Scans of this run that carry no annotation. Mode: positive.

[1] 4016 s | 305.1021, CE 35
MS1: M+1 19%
up to 20% at m/z 287.254.
over 20% at m/z 202.992.

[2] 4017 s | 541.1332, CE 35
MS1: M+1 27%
up to 20% at m/z 165.135 / 209.215 / 211.204 / 213.192 / 353.246 / 436.913 / 523.377.
over 20% at m/z 229.138 / 230.993 / 255.052 / 273.107 / 341.181 / 359.010 / 377.034.

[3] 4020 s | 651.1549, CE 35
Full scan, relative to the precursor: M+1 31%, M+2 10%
up to 20% at m/z 403.077 / 433.163 / 475.186 / 565.041.
over 20% at m/z 271.079 / 519.174.

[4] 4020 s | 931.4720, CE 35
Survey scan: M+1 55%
up to 20% at m/z 647.519 / 679.375 / 751.324 / 768.767 / 793.381 / 811.330 / 859.432 / 877.445 / 895.415 / 913.248.
over 20% at m/z 769.412.

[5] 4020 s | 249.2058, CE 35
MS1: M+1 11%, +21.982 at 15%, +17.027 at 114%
up to 20% at m/z 100.943 / 116.847 / 133.090 / 134.989 / 174.915 / 189.002 / 193.107 / 203.090 / 204.923 / 221.179.
over 20% at m/z 115.044 / 173.011 / 231.004.

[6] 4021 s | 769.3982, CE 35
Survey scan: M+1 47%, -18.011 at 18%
up to 20% at m/z 271.286 / 312.984 / 452.504 / 463.265 / 464.171 / 555.370 / 572.623 / 607.340 / 648.491 / 702.703 / 734.393 / 738.492.
over 20% at m/z 608.530 / 752.366.

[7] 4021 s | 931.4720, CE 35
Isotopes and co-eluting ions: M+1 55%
up to 20% at m/z 647.463 / 648.378 / 679.740 / 680.548 / 734.419 / 752.462 / 794.402 / 812.456 / 860.324 / 878.398 / 896.339 / 914.379.
over 20% at m/z 769.449 / 770.434.

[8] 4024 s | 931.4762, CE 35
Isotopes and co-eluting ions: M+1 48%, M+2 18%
up to 20% at m/z 647.484 / 679.417 / 751.456 / 793.337 / 877.408 / 895.347 / 913.387.
over 20% at m/z 769.292.

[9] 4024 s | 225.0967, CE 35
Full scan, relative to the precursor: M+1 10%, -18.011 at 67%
up to 20% at m/z 123.055 / 127.151 / 147.030 / 162.998 / 165.074 / 166.975 / 179.025 / 181.077 / 183.178 / 183.977 / 189.145 / 197.111.
over 20% at m/z 206.967 / 209.130.

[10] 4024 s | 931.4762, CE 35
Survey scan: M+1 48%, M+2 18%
up to 20% at m/z 647.805 / 648.427 / 679.621 / 680.475 / 734.497 / 751.315 / 752.427 / 794.460 / 860.472 / 878.590 / 896.361.
over 20% at m/z 769.513 / 770.423.

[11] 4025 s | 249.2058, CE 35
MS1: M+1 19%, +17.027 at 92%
up to 20% at m/z 100.921 / 116.927 / 132.999 / 174.982 / 189.042 / 191.007 / 193.100 / 203.151 / 206.924 / 221.093.
over 20% at m/z 114.893 / 173.016 / 231.058.

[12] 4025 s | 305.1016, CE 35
up to 20% at m/z 287.022.
over 20% at m/z 202.983.

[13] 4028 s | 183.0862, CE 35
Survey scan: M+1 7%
up to 20% at m/z 68.965 / 98.995 / 111.005 / 128.890 / 141.956.
over 20% at m/z 146.967 / 164.988.

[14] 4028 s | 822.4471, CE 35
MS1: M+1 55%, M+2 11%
up to 20% at m/z 380.282 / 389.471 / 445.475 / 656.225 / 693.128 / 731.633 / 751.044 / 768.927 / 769.585 / 804.068.
over 20% at m/z 463.301 / 607.335.

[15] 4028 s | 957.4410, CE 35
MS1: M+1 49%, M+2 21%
up to 20% at m/z 673.366 / 705.428 / 777.414 / 837.241 / 903.318 / 921.417 / 939.209.
over 20% at m/z 795.270.

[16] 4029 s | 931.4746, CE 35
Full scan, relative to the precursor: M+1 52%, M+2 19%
up to 20% at m/z 647.414 / 679.418 / 751.426 / 793.355 / 877.516 / 895.500 / 913.431.
over 20% at m/z 769.364.

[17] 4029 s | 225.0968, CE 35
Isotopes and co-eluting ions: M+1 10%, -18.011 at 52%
up to 20% at m/z 104.861 / 123.096 / 163.039 / 165.019 / 177.004 / 179.061 / 181.118 / 182.904 / 189.084 / 192.994 / 197.123.
over 20% at m/z 183.980 / 206.951 / 209.053.

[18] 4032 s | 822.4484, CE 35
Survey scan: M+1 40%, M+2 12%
up to 20% at m/z 389.660 / 417.513 / 445.386 / 551.494 / 589.288 / 625.711 / 646.091 / 660.447 / 751.452 / 790.212 / 804.117.
over 20% at m/z 463.341 / 607.359 / 769.246.

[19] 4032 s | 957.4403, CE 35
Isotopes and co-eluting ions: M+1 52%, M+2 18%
up to 20% at m/z 673.420 / 705.428 / 777.298 / 837.373 / 903.466 / 921.340 / 939.456.
over 20% at m/z 795.305.

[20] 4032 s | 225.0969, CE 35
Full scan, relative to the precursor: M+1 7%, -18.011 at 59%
up to 20% at m/z 104.963 / 147.114 / 149.065 / 151.105 / 152.936 / 165.053 / 179.095 / 189.094 / 197.092 / 208.177 / 210.988.
over 20% at m/z 183.967 / 207.012 / 209.118.

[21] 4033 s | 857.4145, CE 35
up to 20% at m/z 573.315 / 605.320 / 659.390 / 677.313 / 737.305 / 803.419 / 821.368.
over 20% at m/z 695.297.

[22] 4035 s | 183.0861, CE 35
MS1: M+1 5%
up to 20% at m/z 68.952 / 98.973 / 111.004 / 128.994 / 141.933.
over 20% at m/z 146.987 / 164.960.

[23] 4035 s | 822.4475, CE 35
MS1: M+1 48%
up to 20% at m/z 428.187 / 445.241 / 571.253 / 589.419 / 660.052 / 660.987 / 723.322 / 741.363 / 751.355 / 769.047 / 772.303 / 804.113.
over 20% at m/z 463.344 / 607.403.

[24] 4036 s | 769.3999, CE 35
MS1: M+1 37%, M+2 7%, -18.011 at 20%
up to 20% at m/z 253.135 / 339.216 / 341.377 / 475.326 / 571.523 / 589.165 / 605.415 / 666.913 / 679.443 / 733.375.
over 20% at m/z 463.471 / 607.279 / 625.300 / 751.336.

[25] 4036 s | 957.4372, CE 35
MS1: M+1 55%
up to 20% at m/z 673.286 / 705.452 / 777.406 / 837.345 / 903.266 / 921.580 / 939.267.
over 20% at m/z 795.274.

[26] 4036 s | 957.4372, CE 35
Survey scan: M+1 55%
up to 20% at m/z 674.415 / 688.322 / 706.497 / 777.395 / 778.310 / 795.365 / 838.284 / 904.425 / 922.389 / 940.467.
over 20% at m/z 796.397.

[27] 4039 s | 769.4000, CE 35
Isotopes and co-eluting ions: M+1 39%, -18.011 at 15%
up to 20% at m/z 271.231 / 445.351 / 449.013 / 463.361 / 483.350 / 533.565 / 571.233 / 575.332 / 619.481 / 760.194.
over 20% at m/z 589.443 / 607.380 / 733.065 / 751.362.

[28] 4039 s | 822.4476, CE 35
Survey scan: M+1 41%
up to 20% at m/z 445.255 / 463.244 / 507.173 / 661.273 / 691.209 / 723.211 / 752.268 / 760.277 / 775.188 / 785.619.
over 20% at m/z 464.471 / 607.431 / 608.411 / 805.444.

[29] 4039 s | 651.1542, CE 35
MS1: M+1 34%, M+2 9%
up to 20% at m/z 313.080 / 404.077 / 434.186 / 476.230 / 502.050 / 565.898 / 634.284.
over 20% at m/z 271.071 / 272.136 / 519.079 / 520.176.

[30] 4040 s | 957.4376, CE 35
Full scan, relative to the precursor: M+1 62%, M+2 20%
up to 20% at m/z 674.178 / 777.255 / 778.288 / 838.302 / 904.446 / 922.355 / 940.174.
over 20% at m/z 795.383 / 796.326.

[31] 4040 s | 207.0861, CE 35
up to 20% at m/z 69.025 / 88.996 / 110.977 / 149.059 / 161.049 / 176.053 / 177.046 / 179.115.
over 20% at m/z 128.964 / 133.055 / 144.988 / 146.934 / 150.998 / 189.090.

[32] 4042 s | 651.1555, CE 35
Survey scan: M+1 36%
up to 20% at m/z 403.096 / 433.101 / 475.101 / 565.049.
over 20% at m/z 271.046 / 519.131.

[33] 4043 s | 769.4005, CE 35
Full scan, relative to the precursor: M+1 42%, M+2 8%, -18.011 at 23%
up to 20% at m/z 339.069 / 411.462 / 429.215 / 445.359 / 463.341 / 473.878 / 589.303 / 683.188 / 705.125 / 707.392 / 715.428 / 739.190.
over 20% at m/z 607.502 / 751.433.

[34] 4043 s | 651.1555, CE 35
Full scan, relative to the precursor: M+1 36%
up to 20% at m/z 404.283 / 432.983 / 434.259 / 476.273 / 566.098 / 633.458.
over 20% at m/z 271.172 / 272.080 / 519.090 / 520.206.

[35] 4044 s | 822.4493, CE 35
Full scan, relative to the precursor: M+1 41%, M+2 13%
up to 20% at m/z 425.341 / 443.705 / 463.657 / 464.519 / 691.561 / 723.455 / 752.576 / 770.121 / 775.098 / 786.476 / 805.270.
over 20% at m/z 607.217 / 608.416 / 660.900.

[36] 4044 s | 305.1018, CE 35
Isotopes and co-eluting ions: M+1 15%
up to 20% at m/z 287.175.
over 20% at m/z 202.992.

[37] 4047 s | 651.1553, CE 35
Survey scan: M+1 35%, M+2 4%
up to 20% at m/z 433.106 / 475.112 / 565.129.
over 20% at m/z 271.063 / 519.211.

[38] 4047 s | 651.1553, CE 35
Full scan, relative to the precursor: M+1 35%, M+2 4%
up to 20% at m/z 433.160 / 434.111 / 476.100 / 519.135 / 565.997 / 608.065 / 620.155 / 634.043.
over 20% at m/z 271.079 / 272.135 / 520.214.

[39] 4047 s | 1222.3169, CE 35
up to 20% at m/z 412.937 / 596.127 / 778.605 / 857.807 / 878.199 / 947.651 / 979.044 / 1064.408 / 1204.280.
over 20% at m/z 890.191 / 977.787 / 990.112 / 1089.941 / 1090.986.

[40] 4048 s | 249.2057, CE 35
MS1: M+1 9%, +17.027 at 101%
up to 20% at m/z 116.880 / 132.844 / 175.006 / 177.214 / 189.097 / 191.075 / 193.083 / 203.028 / 204.967 / 207.051 / 221.221.
over 20% at m/z 114.990 / 173.115 / 231.028.

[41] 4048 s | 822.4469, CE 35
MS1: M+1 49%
up to 20% at m/z 232.967 / 245.095 / 285.122 / 333.951 / 464.458 / 499.495 / 647.410 / 762.465 / 791.142 / 805.329.
over 20% at m/z 607.401 / 608.240 / 752.409 / 769.859.

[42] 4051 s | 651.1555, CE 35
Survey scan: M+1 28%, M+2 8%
up to 20% at m/z 433.039 / 475.082 / 565.081.
over 20% at m/z 271.062 / 519.142.

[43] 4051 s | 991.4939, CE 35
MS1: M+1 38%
up to 20% at m/z 577.370 / 663.451 / 699.301 / 753.515 / 793.379 / 811.443 / 828.729 / 843.371 / 861.125 / 915.385 / 973.320.
over 20% at m/z 681.397 / 829.347.

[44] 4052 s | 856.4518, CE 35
up to 20% at m/z 335.174 / 618.504 / 741.567 / 822.924 / 838.650.
over 20% at m/z 261.330 / 338.241 / 497.584 / 676.756 / 798.335 / 820.509 / 821.393 / 837.742.

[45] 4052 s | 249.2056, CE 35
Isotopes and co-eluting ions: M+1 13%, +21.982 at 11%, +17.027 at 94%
up to 20% at m/z 100.879 / 116.840 / 175.042 / 177.057 / 189.059 / 191.109 / 193.096 / 203.120 / 205.176 / 221.169.
over 20% at m/z 114.902 / 172.931 / 231.098.

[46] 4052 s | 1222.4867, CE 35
up to 20% at m/z 560.925 / 757.962 / 778.246 / 815.483 / 878.104 / 878.932 / 991.107 / 1062.464 / 1063.298 / 1141.955.
over 20% at m/z 977.940 / 990.053 / 1069.999 / 1089.953.

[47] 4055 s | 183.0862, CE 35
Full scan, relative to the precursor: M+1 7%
up to 20% at m/z 68.887 / 99.014 / 110.999 / 129.016 / 141.980.
over 20% at m/z 146.981 / 164.930.

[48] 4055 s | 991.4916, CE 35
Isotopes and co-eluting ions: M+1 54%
up to 20% at m/z 663.417 / 699.380 / 753.584 / 793.552 / 811.335 / 843.290 / 861.410 / 915.508 / 973.415.
over 20% at m/z 681.492 / 829.371.

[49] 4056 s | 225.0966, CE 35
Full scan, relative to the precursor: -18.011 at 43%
up to 20% at m/z 137.078 / 146.958 / 165.062 / 167.070 / 169.184 / 179.070 / 183.084 / 189.049 / 197.006 / 208.155 / 211.054.
over 20% at m/z 183.964 / 207.075 / 209.084.

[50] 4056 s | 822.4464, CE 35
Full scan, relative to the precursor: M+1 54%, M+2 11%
up to 20% at m/z 358.189 / 388.334 / 418.656 / 445.424 / 480.531 / 498.442 / 564.810 / 607.809 / 642.193 / 751.591 / 769.117 / 804.413.
over 20% at m/z 463.522 / 607.186.

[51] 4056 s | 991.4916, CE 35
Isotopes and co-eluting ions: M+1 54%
up to 20% at m/z 664.327 / 681.285 / 699.607 / 700.421 / 794.486 / 811.757 / 812.500 / 844.193 / 862.401 / 916.498 / 974.307.
over 20% at m/z 682.480 / 829.504 / 830.360.

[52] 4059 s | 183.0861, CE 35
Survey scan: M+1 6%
up to 20% at m/z 68.981 / 98.983 / 111.053 / 129.021 / 141.928.
over 20% at m/z 146.964 / 164.919.

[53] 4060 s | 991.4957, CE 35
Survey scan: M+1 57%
up to 20% at m/z 663.419 / 699.224 / 753.485 / 811.305 / 843.416 / 861.287 / 915.445 / 973.450.
over 20% at m/z 681.391 / 829.408.

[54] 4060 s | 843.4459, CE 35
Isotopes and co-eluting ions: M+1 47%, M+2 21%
up to 20% at m/z 559.374 / 601.503 / 663.278 / 705.509 / 753.429 / 771.382 / 789.329 / 807.408 / 825.353.
over 20% at m/z 591.413 / 681.261.

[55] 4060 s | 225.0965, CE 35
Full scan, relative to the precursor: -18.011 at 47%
up to 20% at m/z 105.027 / 147.063 / 164.169 / 165.029 / 167.094 / 178.963 / 181.134 / 183.100 / 189.103 / 197.096 / 208.153.
over 20% at m/z 184.014 / 206.993 / 209.046.

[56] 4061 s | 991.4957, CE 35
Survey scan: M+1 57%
up to 20% at m/z 502.474 / 664.487 / 699.200 / 700.226 / 812.486 / 844.397 / 861.703 / 862.483 / 916.572 / 974.286.
over 20% at m/z 681.614 / 682.458 / 829.384 / 830.387.

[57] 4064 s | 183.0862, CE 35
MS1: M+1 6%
up to 20% at m/z 69.007 / 99.049 / 111.002 / 129.044 / 141.943.
over 20% at m/z 146.993 / 164.970.

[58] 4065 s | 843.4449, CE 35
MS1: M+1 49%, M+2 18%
up to 20% at m/z 559.393 / 645.497 / 663.334 / 680.868 / 705.455 / 723.211 / 753.507 / 789.514 / 807.435 / 825.352.
over 20% at m/z 591.346 / 681.478.

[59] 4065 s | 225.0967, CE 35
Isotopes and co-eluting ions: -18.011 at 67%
up to 20% at m/z 104.978 / 147.061 / 148.932 / 162.957 / 167.049 / 169.069 / 178.998 / 182.901 / 189.058.
over 20% at m/z 164.843 / 183.848 / 196.954 / 206.957 / 209.060.

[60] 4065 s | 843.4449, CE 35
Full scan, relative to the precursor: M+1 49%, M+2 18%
up to 20% at m/z 560.487 / 591.390 / 602.399 / 663.442 / 664.404 / 706.506 / 754.392 / 772.477 / 790.367 / 808.313 / 826.298.
over 20% at m/z 592.400 / 681.600 / 682.357.

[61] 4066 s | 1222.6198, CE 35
up to 20% at m/z 759.310 / 766.103 / 927.671 / 957.905 / 978.786 / 1045.268 / 1059.929 / 1091.293 / 1176.936.
over 20% at m/z 977.959 / 990.017 / 1063.498 / 1089.883 / 1114.227.

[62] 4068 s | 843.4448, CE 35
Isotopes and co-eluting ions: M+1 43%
up to 20% at m/z 559.379 / 645.352 / 663.447 / 705.587 / 723.428 / 753.321 / 771.385 / 789.489 / 807.393 / 825.416.
over 20% at m/z 591.354 / 681.390.

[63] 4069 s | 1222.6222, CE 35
up to 20% at m/z 395.463 / 652.484 / 765.873 / 866.930 / 880.121 / 889.958 / 977.945 / 1064.644 / 1091.080 / 1117.908.
over 20% at m/z 877.851 / 990.030 / 1089.975 / 1114.352.

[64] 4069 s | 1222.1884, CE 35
up to 20% at m/z 867.110 / 958.200 / 1063.672 / 1203.534.
over 20% at m/z 413.153 / 671.221 / 877.585 / 878.369 / 977.926 / 979.284 / 990.075 / 991.057 / 1090.086 / 1091.205.

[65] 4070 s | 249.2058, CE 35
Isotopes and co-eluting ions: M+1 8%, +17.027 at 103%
up to 20% at m/z 100.953 / 116.959 / 174.970 / 189.182 / 191.065 / 193.055 / 203.091 / 207.112 / 221.097.
over 20% at m/z 114.897 / 172.896 / 231.125.

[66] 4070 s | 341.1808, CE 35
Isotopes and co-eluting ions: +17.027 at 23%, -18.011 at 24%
up to 20% at m/z 109.099 / 120.862 / 123.077 / 135.160 / 146.880 / 149.061 / 160.955 / 172.971 / 175.098 / 187.129 / 283.168 / 305.178.
over 20% at m/z 323.308.

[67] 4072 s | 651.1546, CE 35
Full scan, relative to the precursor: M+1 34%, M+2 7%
up to 20% at m/z 433.160 / 475.148 / 565.067.
over 20% at m/z 271.090 / 519.137.

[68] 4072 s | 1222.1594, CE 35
up to 20% at m/z 647.365 / 766.034 / 778.337 / 878.103 / 891.241 / 897.278 / 1170.573 / 1189.663.
over 20% at m/z 890.091 / 978.060 / 990.017 / 1026.909 / 1090.100 / 1090.919.

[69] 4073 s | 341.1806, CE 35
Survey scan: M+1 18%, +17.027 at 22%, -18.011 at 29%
up to 20% at m/z 108.999 / 121.033 / 135.095 / 147.006 / 161.104 / 247.258 / 283.148 / 297.928 / 305.002.
over 20% at m/z 323.196.

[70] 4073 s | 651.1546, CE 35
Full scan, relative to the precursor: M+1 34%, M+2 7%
up to 20% at m/z 403.291 / 404.192 / 434.131 / 475.337 / 476.215 / 566.115 / 633.752.
over 20% at m/z 271.044 / 272.145 / 519.070 / 520.047.

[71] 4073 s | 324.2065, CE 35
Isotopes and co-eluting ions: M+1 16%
up to 20% at m/z 212.109.
over 20% at m/z 268.088.

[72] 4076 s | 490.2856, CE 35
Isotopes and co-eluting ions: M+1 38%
up to 20% at m/z 146.869 / 234.974 / 454.508 / 472.539 / 473.333.
over 20% at m/z 365.023.

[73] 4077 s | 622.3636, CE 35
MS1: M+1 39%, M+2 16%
up to 20% at m/z 190.992 / 234.961 / 277.142 / 278.882 / 323.016 / 367.245 / 455.071 / 604.443.
over 20% at m/z 497.102.

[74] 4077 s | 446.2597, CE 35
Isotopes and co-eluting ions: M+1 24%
up to 20% at m/z 338.703 / 372.283 / 383.314 / 388.454 / 400.280 / 410.761 / 428.017.
over 20% at m/z 321.114 / 428.813.

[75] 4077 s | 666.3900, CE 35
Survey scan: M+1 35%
up to 20% at m/z 190.990 / 235.001 / 279.007 / 322.931 / 366.977 / 499.085.
over 20% at m/z 541.053.

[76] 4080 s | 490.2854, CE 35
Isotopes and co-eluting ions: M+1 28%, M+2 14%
up to 20% at m/z 147.019 / 234.951 / 454.459 / 472.430.
over 20% at m/z 365.046.

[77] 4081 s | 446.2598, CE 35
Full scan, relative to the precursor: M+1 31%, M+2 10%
up to 20% at m/z 410.393 / 411.176 / 428.304.
over 20% at m/z 321.078 / 429.021.

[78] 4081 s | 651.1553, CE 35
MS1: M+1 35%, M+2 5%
up to 20% at m/z 403.140 / 433.132 / 475.192 / 565.180.
over 20% at m/z 271.122 / 519.157.

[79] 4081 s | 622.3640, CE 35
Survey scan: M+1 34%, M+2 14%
up to 20% at m/z 191.074 / 235.041 / 278.940 / 322.985 / 455.080.
over 20% at m/z 497.047.

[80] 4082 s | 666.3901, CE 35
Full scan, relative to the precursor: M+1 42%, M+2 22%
up to 20% at m/z 190.962 / 235.105 / 279.038 / 322.897 / 366.969 / 499.075.
over 20% at m/z 541.089.

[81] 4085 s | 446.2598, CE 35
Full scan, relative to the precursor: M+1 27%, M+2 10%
up to 20% at m/z 428.314.
over 20% at m/z 321.048 / 428.921.

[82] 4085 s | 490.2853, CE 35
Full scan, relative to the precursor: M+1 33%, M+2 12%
up to 20% at m/z 147.055.
over 20% at m/z 365.074.

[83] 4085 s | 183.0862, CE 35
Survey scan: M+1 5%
up to 20% at m/z 68.906 / 99.004 / 111.016 / 128.949 / 141.889.
over 20% at m/z 147.012 / 164.930.

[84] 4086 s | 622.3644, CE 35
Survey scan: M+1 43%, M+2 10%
up to 20% at m/z 191.031 / 235.018 / 279.111 / 322.820 / 367.068 / 454.962.
over 20% at m/z 497.029.

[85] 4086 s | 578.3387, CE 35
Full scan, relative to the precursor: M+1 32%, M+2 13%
up to 20% at m/z 190.998 / 234.907 / 278.890 / 411.011 / 452.473.
over 20% at m/z 453.184.

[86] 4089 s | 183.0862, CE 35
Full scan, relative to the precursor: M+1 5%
up to 20% at m/z 98.974 / 111.039 / 129.058 / 141.984.
over 20% at m/z 146.931 / 164.923.

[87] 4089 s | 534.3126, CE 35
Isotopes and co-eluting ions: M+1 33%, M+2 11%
up to 20% at m/z 190.990 / 235.025 / 278.883 / 367.076.
over 20% at m/z 409.020.

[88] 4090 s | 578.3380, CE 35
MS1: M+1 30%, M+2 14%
up to 20% at m/z 191.005 / 234.991 / 278.895 / 411.071.
over 20% at m/z 453.040.

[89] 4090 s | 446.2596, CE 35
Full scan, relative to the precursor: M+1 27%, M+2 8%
up to 20% at m/z 313.063 / 316.979 / 340.054 / 351.138 / 373.237 / 401.395 / 411.964 / 428.714 / 430.924.
over 20% at m/z 321.102 / 322.170 / 411.264 / 429.400 / 430.006.

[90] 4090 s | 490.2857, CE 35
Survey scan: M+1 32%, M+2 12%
up to 20% at m/z 147.008 / 148.038 / 455.361 / 473.197.
over 20% at m/z 365.216 / 366.136.

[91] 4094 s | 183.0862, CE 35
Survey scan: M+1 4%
up to 20% at m/z 98.996 / 111.044 / 128.938 / 141.945.
over 20% at m/z 146.953 / 164.985.

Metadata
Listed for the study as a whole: Petroselinum crispum, blank sample
Mass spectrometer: LTQ-FT (Thermo Fisher Scientific)
This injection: treatment: greenhouse grown, 15N labeled; organism: Petroselinum crispum; cultivar: Paramount
Title: LC-MS analysis of parsley
